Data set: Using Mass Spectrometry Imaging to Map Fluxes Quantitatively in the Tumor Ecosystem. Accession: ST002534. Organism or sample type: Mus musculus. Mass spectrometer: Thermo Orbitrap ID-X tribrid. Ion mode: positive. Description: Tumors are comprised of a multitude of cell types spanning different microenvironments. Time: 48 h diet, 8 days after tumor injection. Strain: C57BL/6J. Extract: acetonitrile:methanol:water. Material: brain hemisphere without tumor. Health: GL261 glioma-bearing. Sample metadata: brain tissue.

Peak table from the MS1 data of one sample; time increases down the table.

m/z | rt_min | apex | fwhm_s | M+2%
173.477 | 13.90 | 5.0e4 | 8 | -
214.927 | 13.90 | 5.0e4 | 30 | -
412.873 | 13.90 | 4.3e4 | 12 | -
235.966 | 13.90 | 3.3e4 | 129 | -
259.966 | 13.90 | 3.0e4 | 125 | -
236.950 | 13.90 | 2.7e4 | 123 | -
434.855 | 13.90 | 2.6e4 | 12 | -
258.891 | 13.90 | 2.4e4 | 12 | -
450.829 | 13.90 | 2.2e4 | 12 | -
141.051 | 13.90 | 1.7e4 | 8 | -
178.975 | 13.90 | 1.7e4 | 130 | -
275.988 | 13.90 | 1.6e4 | 127 | -
130.159 | 13.90 | 1.4e4 | 52 | -
390.891 | 13.90 | 1.4e4 | 14 | -
610.819 | 13.90 | 1.4e4 | 8 | -
472.811 | 13.90 | 1.4e4 | 10 | -
229.047 | 13.90 | 1.2e4 | 30 | -
280.873 | 13.90 | 1.1e4 | 14 | -
436.831 | 13.90 | 1.1e4 | 16 | -
179.061 | 13.90 | 1.0e4 | 10 | -
130.966 | 13.90 | 8.6e3 | 20 | -
494.792 | 13.90 | 8.6e3 | 8 | -
414.849 | 13.90 | 8.3e3 | 14 | -
476.811 | 13.90 | 8.2e3 | 10 | -
588.837 | 13.90 | 8.1e3 | 22 | -
154.086 | 13.90 | 7.3e3 | 12 | -
88.076 | 13.90 | 7.2e3 | 26 | -
171.149 | 13.90 | 7.1e3 | 20 | -
428.838 | 13.90 | 7.0e3 | 8 | -
626.793 | 13.90 | 7.0e3 | 10 | -
105.954 | 13.90 | 6.8e3 | 16 | -
151.061 | 13.90 | 6.7e3 | 8 | -
170.117 | 13.90 | 6.6e3 | 10 | -
274.894 | 13.90 | 6.6e3 | 14 | -
296.888 | 13.90 | 6.5e3 | 14 | -
83.060 | 13.90 | 6.5e3 | 63 | -
296.876 | 13.90 | 6.5e3 | 20 | -
125.071 | 13.90 | 6.4e3 | 20 | -
216.925 | 13.90 | 6.3e3 | 10 | -
191.091 | 13.90 | 6.0e3 | 22 | -
